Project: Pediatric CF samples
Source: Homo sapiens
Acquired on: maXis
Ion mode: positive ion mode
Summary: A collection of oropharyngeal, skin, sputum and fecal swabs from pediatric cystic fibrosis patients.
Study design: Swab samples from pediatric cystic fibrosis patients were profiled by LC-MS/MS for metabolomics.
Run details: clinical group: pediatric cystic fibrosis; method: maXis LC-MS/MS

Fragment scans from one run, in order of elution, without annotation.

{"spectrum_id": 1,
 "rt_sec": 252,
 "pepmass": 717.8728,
 "mz": [701.4250,673.2477,671.1278,656.3441,586.8163,586.3080,585.2975,569.5841,564.3381,559.6630,558.0135,554.8120,552.3001,524.7881,505.0222,504.0318,429.1765,425.7273,391.2000,386.2196,384.7305,349.2457,348.6975,325.1912,323.1669,318.1366,300.1622,300.1344,283.1463,264.1420,263.1381,254.1530,235.0853,210.1366,151.0728,133.1098],
 "y": [46,52,46,53,54,104,197,54,52,47,46,46,48,52,62,48,54,81,88,48,66,49,57,49,100,82,48,76,68,237,999,48,46,63,94,55]}

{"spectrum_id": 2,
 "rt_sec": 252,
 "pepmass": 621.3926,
 "mz": [615.3526,613.3423,612.8733,547.3472,435.2209,409.0393,365.1320,353.2187,327.2088,309.1891,305.1358,283.1730,281.1584,265.1620,239.1527,233.0801,232.1270,225.0740,221.1363,188.1026,178.1156,177.1116,175.0973,166.0881,155.0994,147.0827,145.0485,144.0743,133.0849,131.0685,127.0414,107.0475,102.0675,89.0590,87.0455],
 "y": [119,89,139,61,80,61,92,64,66,69,138,233,197,83,112,292,83,99,390,102,85,850,114,87,83,72,144,89,999,139,75,135,100,213,101]}

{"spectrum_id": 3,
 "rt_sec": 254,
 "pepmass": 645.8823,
 "mz": [645.8746,643.9284,643.2379,639.3522,637.8760,526.2971,448.2100,353.2192,331.1651,327.1977,309.1961,283.1740,265.1615,263.1513,254.1417,243.1181,221.1390,210.1187,199.1262,188.0995,181.0481,177.1112,175.0949,166.0899,135.0959,134.0856,133.0852,131.0688,124.0776,117.0897,89.0595],
 "y": [177,46,57,70,97,58,45,71,46,114,134,159,70,51,68,65,238,65,68,145,53,761,122,246,45,97,999,53,54,109,224]}

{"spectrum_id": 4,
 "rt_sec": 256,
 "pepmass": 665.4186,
 "mz": [665.4209,659.8915,659.3753,656.9061,455.1735,441.2696,397.2441,393.7442,375.2050,371.2231,353.2128,351.2044,337.1010,327.2039,320.6769,315.2048,309.2004,283.1759,273.1493,265.1646,255.1445,254.1384,232.1262,222.1384,221.1395,219.1192,210.1165,188.1101,187.1125,177.1110,167.0992,166.0896,163.0723,155.0954,133.0853,89.0603],
 "y": [100,72,142,62,59,85,82,58,64,72,82,69,127,58,60,65,67,259,63,150,72,148,77,68,458,68,83,57,61,956,55,97,56,64,999,115]}

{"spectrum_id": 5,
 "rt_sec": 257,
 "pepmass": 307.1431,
 "mz": [227.0789,210.0767,209.0685,191.0580,173.0475,155.0388],
 "y": [63,50,999,289,164,136]}

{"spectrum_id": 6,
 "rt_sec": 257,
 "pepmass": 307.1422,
 "mz": [227.0802,210.0702,209.0691,191.0584,173.0479,163.0268,155.0384],
 "y": [125,50,999,363,175,33,111]}

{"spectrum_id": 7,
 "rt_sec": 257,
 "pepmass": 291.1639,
 "mz": [274.1546,273.1540,231.1080,227.0807,213.0934,210.0687,209.0701,195.0912,194.0934,193.0908,191.0570,176.0828,175.0791,157.0709,128.9832,113.0832,97.9915],
 "y": [34,100,72,50,52,36,155,143,224,999,61,53,153,69,31,30,34]}

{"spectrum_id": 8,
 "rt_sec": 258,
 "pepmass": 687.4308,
 "mz": [685.3789,685.2330,681.3956,679.9155,679.4170,460.7480,390.1965,376.2004,371.1070,353.2167,345.1629,327.2018,307.1851,284.1699,283.1773,281.1757,280.1814,265.1638,254.1392,243.1517,232.1291,222.1490,221.1393,219.1262,210.1182,201.1077,199.1244,188.1013,178.1177,177.1107,175.0988,164.1061,155.0973,141.0908,133.0853,89.0613],
 "y": [88,111,103,105,98,66,75,102,149,100,94,207,64,66,208,72,67,94,101,112,96,83,470,78,151,110,99,146,219,863,113,111,186,99,999,108]}

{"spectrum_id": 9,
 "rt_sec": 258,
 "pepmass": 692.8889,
 "mz": [692.8873,691.3770,690.9276,690.8893,690.4319,690.3999,689.9705,689.9090,689.3790,682.4062,681.8969,681.3967,639.3636,616.9845,450.7719,404.7393,378.1572,367.1450,349.2043,321.1880,308.6816,283.1712,276.1643,263.1548,254.1423,230.1660,221.1368,214.1358,188.0992,178.1139,177.1104,166.0892,134.0867,133.0834,118.0951,89.0606],
 "y": [999,45,51,56,45,57,39,148,40,75,35,41,37,37,38,34,42,42,70,43,34,47,34,39,63,35,53,35,111,80,122,58,75,246,51,77]}

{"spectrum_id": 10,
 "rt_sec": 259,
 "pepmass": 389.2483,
 "mz": [389.2508,374.0383,293.1628,291.1608,274.1516,273.1476,257.1344,253.1338,250.0892,249.0666,248.0706,247.0524,230.0765,225.0562,222.0355,215.0190,211.1001,209.0676,207.0486,207.0302,205.0680,194.0949,193.0922,191.0538,188.0005,170.9907,155.0399,149.0442,149.0227,147.0782,123.1185,121.0600,119.0497,113.1020,105.0360,103.0546],
 "y": [999,19,28,46,21,21,28,20,29,34,30,20,21,29,20,29,29,57,33,25,28,37,101,25,20,20,20,20,51,20,20,19,19,29,21,19]}

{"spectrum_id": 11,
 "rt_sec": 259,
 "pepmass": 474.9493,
 "mz": [473.2387,472.1577,457.2266,455.2333,441.1222,356.1220,345.3640,345.0931,328.0996,317.1279,309.1877,305.1492,295.1287,285.1078,283.1742,267.1584,265.1418,265.1000,263.1249,261.1106,243.1231,237.1426,233.0783,221.1344,219.1156,183.1054,178.0622,173.0840,168.1046,159.1013,134.0847,133.1118,133.0850,102.0663,89.0607,87.0322],
 "y": [210,131,115,179,97,157,95,147,102,93,151,146,97,93,105,177,310,105,234,264,100,119,999,124,135,94,96,106,96,96,92,92,596,156,194,92]}

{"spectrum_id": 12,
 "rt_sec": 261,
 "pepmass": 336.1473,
 "mz": [331.1221,297.1134,280.1632,277.1849,273.1053,252.1915,236.1150,235.1321,231.0697,228.0839,226.0442,225.0411,223.0707,209.0681,208.1472,207.0278,200.0408,199.0412,197.0110,193.1012,192.0823,187.1172,187.0672,181.0280,178.0656,170.0753,169.0564,166.0440,163.0181,160.0596,133.0645,131.0809,108.0514,107.0849,107.0483,85.0687],
 "y": [41,65,50,46,58,41,44,50,41,44,88,231,120,199,45,88,67,150,44,41,77,110,81,50,161,42,48,73,50,56,111,44,227,58,999,52]}
